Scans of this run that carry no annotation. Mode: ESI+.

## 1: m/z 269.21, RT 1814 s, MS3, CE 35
**++++ [50-100%]** 213.148
**+++ [15-50%]** 212.128
**++ [4-15%]** 252.454
**+ [0-4%]** 253.174

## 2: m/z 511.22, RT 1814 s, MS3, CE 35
**++++ [50-100%]** 349.162,493.214
**+++ [15-50%]** 229.183
**++ [4-15%]** 331.142,494.329,332.297,276.107,475.303,391.086
**+ [0-4%]** 373.255,367.160,271.209,445.193,437.972,188.009,301.460

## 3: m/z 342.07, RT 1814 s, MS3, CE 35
**++++ [50-100%]** 278.010,324.494,313.919,208.086,314.527
**+++ [15-50%]** 173.561,296.091,260.092
**++ [4-15%]** 127.125

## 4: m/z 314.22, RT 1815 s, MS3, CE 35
**++++ [50-100%]** 178.080,296.136
**+++ [15-50%]** 251.288
**++ [4-15%]** 297.067,136.291,90.956,215.025
**+ [0-4%]** 261.230,285.983,141.772

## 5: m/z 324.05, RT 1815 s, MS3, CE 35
**++++ [50-100%]** 306.129,233.986,288.047
**+++ [15-50%]** 257.809,195.997,240.016,251.978
**++ [4-15%]** 197.632,294.036,215.883,181.238,185.755
**+ [0-4%]** 269.686,276.152

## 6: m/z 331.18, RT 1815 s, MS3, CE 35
**++++ [50-100%]** 285.165
**+++ [15-50%]** 257.279,295.215,258.268,241.027,195.048
**++ [4-15%]** 269.300,224.838,269.974,313.077,283.340,230.139,210.144,212.304,184.044,206.082,156.217,322.086,286.146,144.066,217.164,255.103,244.275,154.328,267.251,196.264,228.604,213.237

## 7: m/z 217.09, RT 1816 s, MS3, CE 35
**++++ [50-100%]** 144.981,144.113
**+++ [15-50%]** 172.952,171.031
**++ [4-15%]** 156.067
**+ [0-4%]** 188.084,145.741

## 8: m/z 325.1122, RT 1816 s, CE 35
**++++ [50-100%]** 288.790
**+++ [15-50%]** 268.133,271.041,269.266
**++ [4-15%]** 258.940,162.898,252.997,307.171,144.866,216.805
**+ [0-4%]** 258.318,247.027,222.977,198.994,205.997,126.944

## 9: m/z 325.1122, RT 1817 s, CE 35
**++++ [50-100%]** 289.895
**+++ [15-50%]** 307.767,265.928
**++ [4-15%]** 282.071,200.077,270.221,215.012,186.041,194.854,309.303,212.018,271.774,207.946,248.247,298.109,163.893,269.318
**+ [0-4%]** 280.222

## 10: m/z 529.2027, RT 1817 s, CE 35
**++++ [50-100%]** 511.254
**++ [4-15%]** 493.311,367.221,229.160,349.180
**+ [0-4%]** 331.144

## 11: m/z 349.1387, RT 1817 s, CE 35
**++++ [50-100%]** 331.176
**+++ [15-50%]** 217.075
**+ [0-4%]** 145.018

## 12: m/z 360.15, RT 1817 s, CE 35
**++++ [50-100%]** 324.891,342.118,314.130
**++ [4-15%]** 182.051,288.916,351.185,299.218,343.070,165.065,269.271,258.975,306.964
**+ [0-4%]** 316.298,162.827,179.848,233.849,208.057,248.137,332.242

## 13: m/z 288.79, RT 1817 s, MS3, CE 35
**++++ [50-100%]** 162.942,271.092
**+++ [15-50%]** 190.474,179.162,222.098,219.118

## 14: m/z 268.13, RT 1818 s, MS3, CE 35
**++++ [50-100%]** 212.158
**++ [4-15%]** 252.162

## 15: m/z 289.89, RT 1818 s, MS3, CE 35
**++++ [50-100%]** 256.204
**+++ [15-50%]** 253.968
**++ [4-15%]** 244.361,223.749

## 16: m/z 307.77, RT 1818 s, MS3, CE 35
**++++ [50-100%]** 290.107
**+++ [15-50%]** 297.443,280.378,216.779
**++ [4-15%]** 279.039,244.148,262.293,245.020,283.823,271.177,205.022,178.674,194.871
**+ [0-4%]** 251.981,175.743,209.167

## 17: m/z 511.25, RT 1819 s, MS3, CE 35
**++++ [50-100%]** 349.243
**+++ [15-50%]** 493.230,229.152,332.098
**++ [4-15%]** 494.381,331.246,475.364,445.425,391.393,307.358
**+ [0-4%]** 207.162,276.265,312.418,247.150,314.325,467.608,204.992,438.380

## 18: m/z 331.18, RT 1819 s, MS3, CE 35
**++++ [50-100%]** 285.190
**+++ [15-50%]** 257.161,313.264,241.203,195.065,258.206
**++ [4-15%]** 212.017,286.244,269.113,169.077,240.227,243.197,196.168,267.096,184.085,182.192,287.247,295.060,215.014,156.010,213.218,224.982,270.370,239.076,171.065,230.134,229.055,271.239

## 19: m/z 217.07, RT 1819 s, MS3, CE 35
**++++ [50-100%]** 145.140,144.190
**+++ [15-50%]** 173.068
**++ [4-15%]** 170.846,199.133

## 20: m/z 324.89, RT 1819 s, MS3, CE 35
**++++ [50-100%]** 271.092,259.044
**+++ [15-50%]** 162.861,187.051

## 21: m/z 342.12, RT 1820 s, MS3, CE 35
**++++ [50-100%]** 208.143,90.490
**+++ [15-50%]** 270.090,258.761,323.962,295.994,155.976,221.859
**++ [4-15%]** 181.997

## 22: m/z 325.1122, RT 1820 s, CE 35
**++++ [50-100%]** 289.031
**+++ [15-50%]** 268.138,288.352,271.014,269.254,258.858
**++ [4-15%]** 307.242,162.997,144.946,252.990,216.877
**+ [0-4%]** 126.850,246.945,257.946,240.952,185.051,203.206

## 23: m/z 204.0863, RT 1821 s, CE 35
**++++ [50-100%]** 167.933,113.911
**+++ [15-50%]** 185.945,126.020,138.012,156.021
**++ [4-15%]** 95.968,144.016,150.009,127.057
**+ [0-4%]** 162.139,144.867,96.888

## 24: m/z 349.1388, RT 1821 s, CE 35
**++++ [50-100%]** 331.281
**+++ [15-50%]** 217.100
**+ [0-4%]** 144.980

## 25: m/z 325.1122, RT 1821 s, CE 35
**++++ [50-100%]** 289.903
**+++ [15-50%]** 269.155,271.939,308.245
**++ [4-15%]** 289.302,211.042,268.208,288.689,163.849,270.127,253.875,260.049,222.146,291.059
**+ [0-4%]** 127.962,236.126,247.934,144.987,203.226,215.072,179.200,285.730

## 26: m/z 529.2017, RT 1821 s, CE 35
**++++ [50-100%]** 511.170
**++ [4-15%]** 493.208,349.086,229.099,367.152
**+ [0-4%]** 205.111

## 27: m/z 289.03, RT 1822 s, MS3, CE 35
**++++ [50-100%]** 271.170,253.080,222.892
**+++ [15-50%]** 187.436,127.048,261.032,181.140,160.894,229.035,145.122,241.235,150.794,173.139,153.059,199.206,240.570,141.050,224.942
**++ [4-15%]** 112.923,155.083,232.629,204.923,206.564

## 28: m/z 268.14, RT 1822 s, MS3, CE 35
**++++ [50-100%]** 212.165
**++ [4-15%]** 184.397,239.440,252.177

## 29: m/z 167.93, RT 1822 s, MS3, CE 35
**++++ [50-100%]** 109.988,125.955
**+++ [15-50%]** 149.946,137.955
**++ [4-15%]** 126.974
**+ [0-4%]** 123.943,97.969

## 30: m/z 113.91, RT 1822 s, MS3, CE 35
**++++ [50-100%]** 95.946

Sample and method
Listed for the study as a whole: food metagenome, blank sample
Instrument: LTQ-FT (Thermo Fisher Scientific)
Sample: food: Honey; organism: food metagenome
Title: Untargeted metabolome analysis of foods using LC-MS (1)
